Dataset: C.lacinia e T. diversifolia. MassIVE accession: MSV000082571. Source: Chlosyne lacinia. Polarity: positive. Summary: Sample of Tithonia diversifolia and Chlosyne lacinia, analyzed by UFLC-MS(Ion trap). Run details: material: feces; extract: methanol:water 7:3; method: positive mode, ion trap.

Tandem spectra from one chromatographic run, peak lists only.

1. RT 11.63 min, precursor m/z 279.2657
mz = { 149.0987, 201.1467, 205.2005, 215.2262, 219.0801, 219.1917, 220.0232, 243.1637, 261.1513, 262.0234, 263.1791 };
I = { 100, 20, 44, 14, 90, 8, 4, 5, 13, 5, 3 };

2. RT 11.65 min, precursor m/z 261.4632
mz = { 159.1821, 171.1207, 183.1915, 187.2280, 189.1153, 191.1169, 195.2105, 197.2002, 199.1950, 201.1505, 203.1430, 215.1649, 225.1601, 233.1538, 243.2070 };
I = { 3, 4, 5, 2, 3, 3, 2, 8, 8, 12, 4, 66, 6, 3, 100 };

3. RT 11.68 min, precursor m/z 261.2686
mz = { 143.1801, 183.2009, 185.2225, 187.1576, 191.1935, 197.1694, 199.2197, 201.1707, 203.1752, 215.1681, 219.1043, 225.2074, 243.1553 };
I = { 2, 4, 2, 4, 5, 6, 9, 10, 6, 50, 4, 8, 100 };

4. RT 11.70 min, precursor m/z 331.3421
mz = { 145.1374, 147.1795, 161.1333, 173.1480, 182.1482, 187.1819, 188.2107, 197.1709, 201.1740, 215.2400, 217.1480, 225.1577, 243.1653, 261.1049, 277.2107, 316.1220 };
I = { 10, 9, 100, 2, 6, 10, 4, 14, 23, 40, 4, 19, 74, 7, 5, 22 };

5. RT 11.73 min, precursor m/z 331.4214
mz = { 117.1462, 133.1106, 157.1561, 159.1909, 161.1490, 173.2195, 187.1029, 197.1902, 199.1537, 201.1957, 215.2107, 225.1787, 231.2421, 243.1951, 271.0858, 277.1715, 295.2686, 313.2884, 316.0800 };
I = { 2, 6, 8, 3, 100, 2, 7, 6, 4, 18, 27, 10, 2, 67, 3, 3, 15, 15, 29 };

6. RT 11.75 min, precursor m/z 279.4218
mz = { 135.1480, 149.1488, 161.1479, 201.1263, 205.0873, 219.1267, 221.0546, 243.1169, 261.2165 };
I = { 8, 100, 4, 16, 74, 91, 8, 10, 29 };

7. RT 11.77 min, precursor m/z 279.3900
mz = { 149.1185, 191.0244, 199.0856, 201.1038, 205.1620, 215.2421, 219.1068, 223.1743, 261.1878 };
I = { 60, 4, 6, 18, 29, 3, 100, 12, 5 };

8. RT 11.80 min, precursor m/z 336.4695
mz = { 107.0233, 145.1755, 147.1469, 147.8756, 155.1167, 159.2068, 161.1571, 163.2105, 175.1168, 180.0637, 182.2106, 185.2086, 187.2149, 189.2095, 192.1481, 196.1766, 198.1592, 200.0230, 202.2416, 203.1141, 213.2084, 217.2568, 230.1519, 231.2471, 234.1910, 235.1468, 238.2420, 244.1794, 248.1131, 249.2101, 250.1792, 252.1792, 272.2379, 290.2419, 300.1985, 318.2547 };
I = { 4, 12, 8, 4, 2, 5, 5, 3, 5, 3, 3, 34, 9, 22, 5, 6, 7, 3, 3, 11, 12, 10, 7, 33, 5, 5, 4, 8, 3, 3, 5, 6, 17, 9, 14, 100 };

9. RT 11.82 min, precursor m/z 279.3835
mz = { 149.1175, 161.1796, 191.0935, 201.1459, 205.1147, 219.1079, 223.1903, 241.2104, 243.2734, 261.2881 };
I = { 100, 4, 4, 6, 36, 100, 3, 2, 2, 13 };

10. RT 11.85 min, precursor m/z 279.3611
mz = { 149.1213, 173.0858, 195.2419, 201.1852, 205.1188, 219.1020, 223.2547, 243.2461, 255.2731, 260.2516, 261.2430, 262.2731 };
I = { 75, 3, 2, 7, 51, 100, 6, 6, 4, 3, 5, 2 };

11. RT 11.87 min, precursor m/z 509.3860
mz = { 142.0854, 151.0871, 167.1841, 169.1166, 177.1481, 187.2107, 219.1796, 228.9924, 239.2389, 289.1799, 296.1481, 311.3470, 323.3357, 329.3211, 331.2892, 340.2107, 347.3946, 347.9123, 355.2731, 403.1797, 406.2592, 437.4605, 443.3369, 455.2700, 473.3695, 473.5645, 481.2111, 491.4315, 491.7389 };
I = { 4, 8, 4, 4, 3, 5, 3, 2, 2, 3, 2, 56, 10, 100, 4, 15, 26, 6, 4, 4, 17, 5, 3, 3, 5, 3, 4, 95, 6 };

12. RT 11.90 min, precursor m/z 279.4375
mz = { 149.1224, 169.1796, 201.1644, 205.1021, 219.1315, 223.1481, 233.2420, 251.0558, 261.3172 };
I = { 67, 2, 13, 32, 100, 3, 4, 3, 3 };

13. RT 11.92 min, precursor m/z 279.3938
mz = { 149.1502, 197.1793, 201.1446, 205.1067, 219.1096, 221.2109, 223.2518, 237.2733, 243.2241, 261.2052 };
I = { 67, 2, 11, 29, 100, 3, 2, 3, 4, 4 };

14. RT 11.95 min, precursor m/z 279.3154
mz = { 133.1687, 149.1126, 180.0540, 181.0857, 195.0859, 201.0467, 205.0972, 209.2101, 215.0858, 219.1441, 223.1877, 247.1797 };
I = { 6, 100, 3, 3, 4, 12, 43, 2, 3, 70, 8, 3 };

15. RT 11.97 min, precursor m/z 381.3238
mz = { 121.1136, 141.1595, 143.1864, 145.1242, 149.1809, 159.1768, 165.1476, 167.1491, 171.1409, 173.1531, 175.1794, 179.1794, 181.2189, 184.1486, 191.2420, 197.2494, 199.1594, 201.1964, 215.1385, 217.2419, 219.2137, 225.1871, 229.2034, 233.1199, 243.1836, 245.0860, 247.1637, 251.1486, 261.1745, 275.2001, 279.2133, 293.1926, 327.3673, 349.3671, 361.2737, 363.2682 };
I = { 3, 4, 5, 11, 9, 8, 3, 12, 14, 11, 5, 8, 18, 3, 5, 27, 23, 29, 66, 19, 4, 52, 6, 16, 100, 5, 10, 4, 62, 19, 22, 28, 3, 3, 4, 21 };

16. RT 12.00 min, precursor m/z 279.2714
mz = { 149.1499, 167.1482, 201.0616, 205.1277, 219.1461, 223.2388, 225.2420, 235.0622, 243.1520 };
I = { 60, 3, 17, 35, 100, 3, 3, 2, 8 };

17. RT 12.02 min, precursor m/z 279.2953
mz = { 149.1406, 201.1564, 205.1373, 215.2701, 219.1307, 223.1845, 228.2104, 243.0544 };
I = { 54, 13, 13, 2, 100, 4, 2, 4 };

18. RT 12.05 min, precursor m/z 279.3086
mz = { 149.1377, 197.1171, 201.1122, 205.2059, 219.1590 };
I = { 83, 3, 13, 47, 100 };

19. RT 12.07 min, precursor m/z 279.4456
mz = { 149.1433, 161.2081, 191.2422, 201.1459, 205.1482, 219.1197, 243.1236, 261.1415 };
I = { 78, 3, 3, 22, 42, 100, 3, 7 };

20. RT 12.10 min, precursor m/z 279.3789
mz = { 149.1116, 191.2074, 201.1234, 202.2107, 205.1188, 219.1456, 223.2593, 233.1169, 261.2342 };
I = { 56, 3, 27, 2, 36, 100, 12, 2, 7 };

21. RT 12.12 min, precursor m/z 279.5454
mz = { 149.1462, 167.1187, 173.0033, 201.0994, 205.1336, 219.1270, 223.1933, 261.1472 };
I = { 44, 3, 4, 13, 26, 100, 4, 3 };

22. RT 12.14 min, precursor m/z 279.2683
mz = { 137.1479, 147.1789, 149.1319, 181.1790, 187.1794, 191.1801, 201.1298, 205.1278, 219.1637, 223.1541, 263.2105 };
I = { 7, 3, 99, 4, 5, 6, 21, 63, 100, 11, 7 };

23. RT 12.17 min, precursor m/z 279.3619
mz = { 149.0977, 161.0997, 201.1281, 205.1214, 219.1546, 238.1944, 242.0562, 243.2788, 260.2105, 261.1686 };
I = { 44, 2, 12, 20, 100, 6, 6, 9, 2, 4 };

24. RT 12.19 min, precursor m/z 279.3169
mz = { 149.1369, 173.1166, 190.9934, 201.0779, 205.0866, 219.1307, 233.1788, 243.1758, 251.0546, 260.2109, 261.1978 };
I = { 73, 4, 2, 24, 45, 100, 2, 3, 11, 3, 7 };

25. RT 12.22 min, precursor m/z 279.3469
mz = { 149.1134, 181.1488, 189.1794, 201.1792, 205.1824, 208.1795, 219.1407, 238.2638, 243.1916, 258.8986, 261.2457, 262.7480 };
I = { 85, 3, 2, 9, 20, 2, 100, 4, 7, 3, 7, 2 };

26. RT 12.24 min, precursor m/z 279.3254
mz = { 149.1438, 201.1422, 204.7804, 205.1271, 215.1790, 219.1314, 223.2398, 243.2326, 261.0232 };
I = { 100, 14, 14, 25, 3, 97, 7, 7, 4 };

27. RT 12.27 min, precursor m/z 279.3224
mz = { 149.1060, 167.1975, 180.2105, 201.1172, 203.8665, 205.1815, 215.1482, 219.1339, 223.1482, 233.2109 };
I = { 54, 3, 3, 13, 2, 42, 2, 100, 2, 2 };

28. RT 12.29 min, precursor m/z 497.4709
mz = { 211.1762, 217.2135, 227.1706, 235.2809, 245.1029, 396.2712, 461.3107, 479.3038, 479.5660 };
I = { 2, 8, 5, 11, 43, 4, 4, 100, 3 };

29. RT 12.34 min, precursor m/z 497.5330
mz = { 142.1801, 170.1173, 199.1478, 211.0840, 235.2448, 245.1223, 396.2446, 461.2474, 479.3028 };
I = { 3, 4, 4, 4, 12, 37, 4, 4, 100 };

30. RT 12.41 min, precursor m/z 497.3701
mz = { 153.1673, 170.0236, 175.1893, 199.1313, 227.0759, 235.2782, 245.1245, 396.2721, 461.3176, 479.2999 };
I = { 3, 6, 3, 3, 6, 11, 44, 8, 9, 100 };

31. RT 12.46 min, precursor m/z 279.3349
mz = { 149.1123, 162.0857, 167.1496, 190.8668, 201.0982, 205.0689, 219.1334, 220.2108, 232.2733, 261.2127 };
I = { 100, 6, 3, 3, 8, 40, 83, 3, 4, 12 };

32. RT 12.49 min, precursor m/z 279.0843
mz = { 149.1282, 159.1101, 185.1163, 187.1791, 189.1484, 191.1203, 201.1918, 204.8695, 205.1768, 209.2106, 215.1172, 219.1752, 223.1653, 232.1704, 243.2255, 248.7417, 251.1170, 260.2982, 269.1483 };
I = { 100, 3, 2, 4, 3, 2, 9, 5, 26, 6, 5, 73, 13, 11, 5, 8, 4, 8, 11 };

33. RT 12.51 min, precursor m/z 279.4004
mz = { 149.0865, 167.0830, 201.1105, 204.2106, 205.0314, 205.2077, 219.1232, 223.2282, 261.2141 };
I = { 56, 4, 16, 5, 27, 8, 100, 14, 2 };

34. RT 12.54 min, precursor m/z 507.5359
mz = { 149.1334, 201.0527, 203.0820, 217.1645, 241.2424, 264.2424, 291.3443, 297.3105, 309.3034, 310.0541, 327.2875, 328.3077, 329.2832, 345.2274, 357.3113, 375.3669, 387.2740, 435.3645, 463.3679, 489.5037 };
I = { 5, 9, 13, 2, 3, 3, 5, 16, 28, 3, 100, 12, 12, 4, 5, 5, 5, 6, 2, 2 };

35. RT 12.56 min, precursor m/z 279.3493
mz = { 149.1632, 167.2102, 177.1484, 179.1169, 191.2420, 192.2419, 201.0925, 205.1637, 219.1472, 221.0854, 223.2108, 242.1802, 243.3045, 261.2624, 269.7107 };
I = { 79, 3, 3, 7, 5, 17, 22, 55, 100, 3, 4, 3, 5, 10, 17 };

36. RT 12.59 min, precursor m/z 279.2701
mz = { 149.1470, 167.1322, 169.0856, 173.1947, 187.2104, 191.0858, 195.2108, 201.1109, 203.1170, 205.1214, 215.1032, 219.0896, 223.2367, 225.2106, 261.3000 };
I = { 100, 6, 4, 5, 4, 4, 4, 22, 3, 34, 5, 77, 10, 2, 9 };

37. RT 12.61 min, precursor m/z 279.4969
mz = { 147.1790, 149.1275, 161.1548, 165.1410, 173.1793, 187.2291, 191.1120, 199.1372, 201.1105, 205.1339, 219.0978, 219.2594, 223.1434, 243.0883 };
I = { 3, 73, 9, 4, 7, 8, 4, 7, 26, 42, 100, 7, 7, 6 };

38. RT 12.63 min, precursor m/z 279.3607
mz = { 149.1097, 161.1489, 183.2109, 191.1332, 201.1409, 205.0940, 219.1229, 243.2107 };
I = { 57, 2, 3, 3, 17, 37, 100, 7 };

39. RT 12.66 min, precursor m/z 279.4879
mz = { 139.0860, 149.1328, 161.1793, 201.1661, 203.8385, 205.1628, 215.1791, 219.0894, 219.2522, 223.2109, 261.1796 };
I = { 3, 65, 8, 26, 3, 38, 2, 100, 6, 3, 5 };

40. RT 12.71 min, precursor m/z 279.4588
mz = { 149.1100, 201.1450, 205.1571, 219.1027 };
I = { 72, 14, 41, 100 };
